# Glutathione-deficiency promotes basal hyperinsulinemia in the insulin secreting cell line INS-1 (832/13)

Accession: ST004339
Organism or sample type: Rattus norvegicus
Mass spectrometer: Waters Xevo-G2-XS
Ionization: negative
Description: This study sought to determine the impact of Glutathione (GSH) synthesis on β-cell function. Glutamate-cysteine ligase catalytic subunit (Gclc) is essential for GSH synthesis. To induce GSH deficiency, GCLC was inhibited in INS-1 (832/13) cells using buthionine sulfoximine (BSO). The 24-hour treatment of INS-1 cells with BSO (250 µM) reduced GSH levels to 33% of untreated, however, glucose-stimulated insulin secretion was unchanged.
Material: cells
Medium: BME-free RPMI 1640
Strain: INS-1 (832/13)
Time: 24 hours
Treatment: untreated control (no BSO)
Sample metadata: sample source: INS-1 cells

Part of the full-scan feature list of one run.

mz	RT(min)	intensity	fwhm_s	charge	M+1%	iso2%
569.022	5.28	1.4e4	3	-	-	-
577.003	5.28	1.4e4	5	-	-	-
651.026	5.28	1.3e4	2	-	-	-
1062.947	5.28	1.0e4	4	-	-	-
1144.946	5.28	9.6e3	4	1	33	-
743.971	5.28	9.2e3	3	2	45	-
818.966	5.28	6.2e3	3	-	-	-
777.963	5.28	5.9e3	3	-	-	-
885.962	5.28	5.9e3	2	-	-	-
837.955	5.28	5.8e3	3	-	-	-
241.013	5.29	8.6e4	3	1	6	-
405.018	5.29	1.7e4	3	-	-	-
628.964	5.29	1.4e4	6	-	-	-
912.952	5.29	1.2e4	4	1	27	-
844.963	5.29	1.2e4	4	-	-	-
778.990	5.29	8.9e3	2	-	-	-
980.943	5.29	8.0e3	4	1	25	-
696.979	5.29	7.1e3	6	-	-	-
328.984	5.29	1.7e4	8	-	-	-
413.000	5.29	1.3e4	6	-	-	-
396.973	5.29	1.1e4	6	-	-	-
331.000	5.29	8.6e3	7	-	-	-
762.962	5.29	5.8e3	5	-	-	-
478.973	5.30	9.7e3	7	-	-	-
396.968	5.30	9.6e3	8	-	-	-
546.960	5.30	6.0e3	6	-	-	-
141.291	5.30	1.5e4	4	-	-	-
600.031	5.31	3.1e4	2	1	14	8
682.032	5.31	2.1e4	2	-	-	-
442.130	5.31	1.2e4	3	1	19	-
764.036	5.31	1.2e4	2	-	-	-
750.021	5.31	1.1e4	2	-	-	-
524.130	5.31	6.6e3	3	-	-	-
436.024	5.31	6.3e4	2	1	9	-
518.026	5.31	4.1e4	2	1	11	7
360.128	5.31	2.5e4	3	1	13	-
586.014	5.31	2.5e4	2	1	16	-
504.010	5.31	2.4e4	2	1	14	-
668.016	5.31	1.7e4	2	-	-	-
483.099	5.31	1.2e4	7	-	-	-
278.124	5.31	8.4e3	4	-	-	-
654.001	5.31	8.0e3	2	-	-	-
787.996	5.31	6.1e3	2	-	-	-
705.991	5.31	6.0e3	2	-	-	-
190.014	5.32	7.7e4	2	1	5	-
354.022	5.32	4.6e4	2	1	10	-
422.008	5.32	3.7e4	2	-	-	-
340.004	5.32	2.4e4	2	-	-	-
272.018	5.32	1.6e4	2	-	-	-
407.993	5.32	1.1e4	2	-	-	-
571.998	5.32	9.0e3	2	-	-	-
211.075	5.32	8.6e3	5	-	-	-
485.018	5.32	7.5e3	2	-	-	-
401.097	5.32	9.9e3	6	-	-	-
489.992	5.32	8.9e3	2	-	-	-
319.094	5.33	6.7e4	3	1	10	5
108.011	5.33	3.3e4	2	-	-	-
175.998	5.33	2.3e4	2	-	-	-
281.106	5.33	2.0e4	4	1	16	-
246.981	5.33	1.4e4	10	-	-	-
368.092	5.33	1.4e4	2	-	-	-
112.984	5.33	1.0e4	5	-	-	-
346.111	5.33	7.0e3	3	-	-	-
251.097	5.34	1.2e4	4	-	-	-
221.031	5.35	6.8e3	7	-	-	-
191.055	5.36	3.7e4	5	1	7	-
506.124	5.36	8.2e3	3	1	25	-
446.102	5.36	6.7e3	3	1	25	-
170.043	5.37	5.1e4	3	1	5	4
342.118	5.37	5.0e4	3	1	14	-
424.122	5.37	4.0e4	3	1	17	-
416.052	5.37	1.5e4	3	-	-	-
222.076	5.37	1.4e4	3	-	-	-
298.130	5.37	1.4e4	3	1	18	-
334.049	5.37	1.3e4	3	1	13	6
410.106	5.37	1.2e4	3	1	18	-
156.026	5.37	9.3e3	3	-	-	-
498.053	5.37	8.6e3	3	1	17	10
252.046	5.37	6.8e3	3	-	-	-
402.035	5.37	6.1e3	3	-	-	-
88.039	5.37	2.2e4	4	1	5	4
239.065	5.37	1.4e4	2	-	-	-
199.070	5.37	1.1e4	2	-	-	-
268.092	5.38	7.4e3	4	-	-	-
252.049	5.38	6.1e3	3	-	-	-
134.046	5.38	2.6e4	6	-	-	-
294.065	5.39	4.8e4	3	1	12	6
376.069	5.39	1.1e4	4	1	18	-
469.166	5.39	7.1e3	5	1	22	-
374.092	5.39	7.0e3	5	1	21	-
347.073	5.40	1.3e4	5	-	-	-
307.113	5.41	9.4e3	3	1	17	-
458.071	5.42	5.9e3	4	1	17	-
283.111	5.42	2.6e4	2	1	13	-
496.215	5.42	2.5e4	3	1	22	-
196.993	5.42	1.6e4	6	-	-	-
215.039	5.42	1.4e4	3	-	-	-
390.141	5.42	1.4e4	3	-	-	-
157.097	5.42	1.4e4	3	-	-	-
130.060	5.42	1.3e4	2	-	-	-
444.186	5.42	1.1e4	3	1	28	-
116.071	5.42	9.7e3	14	1	7	-
165.040	5.42	8.8e3	8	-	-	-
391.206	5.42	8.5e3	2	1	22	-
442.166	5.42	7.3e3	3	-	-	-
287.125	5.42	6.9e3	8	-	-	-
278.124	5.42	6.8e3	3	-	-	-
184.108	5.42	6.5e3	3	-	-	-
496.211	5.43	2.3e4	2	1	23	-
337.159	5.43	1.6e4	2	1	13	10
444.190	5.43	1.2e4	2	-	-	-
150.041	5.43	1.2e4	12	-	-	-
255.235	5.43	6.7e3	4	-	-	-
180.066	5.43	6.5e3	23	-	-	-
201.025	5.43	6.0e3	11	-	-	-
322.068	5.43	1.8e4	6	1	11	-
172.957	5.44	3.0e4	5	-	-	-
154.946	5.44	1.7e4	5	-	-	-
212.223	5.44	1.1e4	64	-	-	-
187.108	5.45	9.8e3	3	-	-	-
179.054	5.46	7.3e3	3	-	-	-
364.059	5.48	9.4e3	4	-	-	-
446.061	5.48	6.3e3	4	-	-	-
325.148	5.48	6.4e3	3	-	-	-
186.038	5.49	2.0e4	4	-	-	-
423.097	5.49	1.3e4	3	1	17	-
203.027	5.49	2.8e4	4	1	5	-
259.383	5.49	1.5e4	1	-	-	-
564.137	5.49	1.0e4	3	1	19	-
541.170	5.49	9.9e3	2	1	25	-
282.058	5.49	9.0e3	5	-	-	-
623.174	5.49	7.7e3	2	1	22	-
215.065	5.49	6.0e3	2	-	-	-
222.034	5.49	5.9e3	2	-	-	-
378.130	5.50	4.4e4	3	1	14	7
400.129	5.50	4.1e4	2	1	14	4
341.094	5.50	2.0e4	3	-	-	-
74.024	5.50	1.7e4	3	-	-	-
482.132	5.50	1.4e4	3	-	-	-
382.050	5.50	1.4e4	2	1	12	-
481.184	5.50	1.1e4	4	-	-	-
419.163	5.50	8.8e3	3	-	-	-
505.099	5.50	7.9e3	3	1	22	-
140.032	5.50	7.8e3	4	-	-	-
431.156	5.50	7.7e3	8	-	-	-
263.103	5.50	7.6e3	3	-	-	-
323.014	5.50	6.0e3	3	-	-	-
454.185	5.50	1.4e4	4	1	27	-
130.086	5.50	8.5e3	18	-	-	-
281.110	5.51	1.2e4	3	-	-	-
491.233	5.53	8.4e3	3	-	-	-
386.082	5.53	1.9e4	2	-	-	-
187.096	5.53	1.9e4	2	-	-	-
173.092	5.53	1.5e4	4	1	10	-
505.115	5.53	7.9e3	2	1	19	-
330.020	5.53	7.5e3	3	-	-	-
491.239	5.53	7.5e3	3	-	-	-
513.072	5.53	6.9e3	2	-	-	-
245.329	5.54	3.5e4	2	-	-	-
152.994	5.54	2.0e4	3	-	-	-
78.957	5.54	8.8e3	3	-	-	-
171.006	5.54	8.5e3	3	-	-	-
327.045	5.54	7.8e3	2	-	-	-
554.091	5.54	1.6e4	3	1	19	-
253.087	5.55	1.8e4	3	-	-	-
166.017	5.56	1.9e4	5	-	-	-
595.112	5.56	1.8e4	4	1	21	-
218.009	5.56	1.7e4	4	-	-	-
427.100	5.56	1.2e4	4	1	17	-
268.048	5.56	9.7e3	4	-	-	-
516.201	5.56	9.7e3	3	1	24	-
430.157	5.56	3.2e4	8	-	-	-
595.106	5.56	2.0e4	3	1	19	-
371.038	5.56	1.0e4	4	-	-	-
415.046	5.56	6.8e3	3	1	18	-
292.103	5.56	6.6e3	2	-	-	-
546.139	5.58	9.9e3	3	1	22	15
549.196	5.58	7.3e3	4	1	23	14
79.956	5.58	7.1e3	4	-	-	-
284.042	5.58	5.7e3	5	-	-	-
327.088	5.58	1.6e4	3	1	29	10
374.094	5.58	6.9e3	5	-	-	-
345.079	5.59	7.1e4	3	1	13	24
360.137	5.60	3.0e4	3	1	22	-
359.141	5.60	7.5e3	3	-	-	-
455.131	5.61	6.4e3	5	1	21	11
413.089	5.62	8.9e3	3	1	20	-
280.029	5.62	1.7e4	4	-	-	-
177.040	5.63	4.3e4	3	1	8	-
195.304	5.63	4.2e4	3	-	-	-
336.091	5.63	2.2e4	3	1	14	4
173.092	5.63	8.1e3	4	-	-	-
401.203	5.63	5.9e3	3	-	-	-
327.095	5.63	1.8e4	3	1	13	-
162.030	5.64	2.0e4	6	1	11	-
215.065	5.64	1.9e4	3	-	-	-
165.040	5.65	2.5e4	3	-	-	-
171.038	5.65	2.0e4	3	-	-	-
156.026	5.65	1.9e4	5	-	-	-
74.023	5.65	1.1e4	4	-	-	-
